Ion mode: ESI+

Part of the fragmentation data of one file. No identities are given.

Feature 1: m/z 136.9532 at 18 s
- >40%: 86.9927; 105.0032; 128.0192
- 10-40%: 106.0040; 107.0007; 110.0086; 123.0138; 132.9982
- <10%: 84.9597; 87.9934; 88.9902; 114.9875; 118.9425; 129.0200; 130.0168; 133.9989; 134.9957; 136.9532

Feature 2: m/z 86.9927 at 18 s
- >40%: 86.9927

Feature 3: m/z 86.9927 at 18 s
- >40%: 68.9822; 86.9927

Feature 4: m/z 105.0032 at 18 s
- >40%: 86.9927; 105.0033
- 10-40%: 68.9822
- <10%: 87.9934

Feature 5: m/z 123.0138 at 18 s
- >40%: 79.0543; 86.9927; 105.0033

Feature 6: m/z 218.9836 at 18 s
- >40%: 218.9839
- 10-40%: 200.9732
- <10%: 190.9889

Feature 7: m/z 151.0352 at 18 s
- >40%: 151.0352

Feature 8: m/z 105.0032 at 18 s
- >40%: 86.9928; 105.0033
- 10-40%: 68.9822
- <10%: 87.9933

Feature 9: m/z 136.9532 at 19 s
- >40%: 90.9477; 136.9533
- 10-40%: 118.9427

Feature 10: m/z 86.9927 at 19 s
- >40%: 68.9821; 86.9927
- <10%: 58.9980

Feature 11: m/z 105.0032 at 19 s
- >40%: 86.9928; 105.0033
- 10-40%: 68.9822
- <10%: 87.9934

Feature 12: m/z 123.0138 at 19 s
- >40%: 79.0542; 86.9927; 105.0033
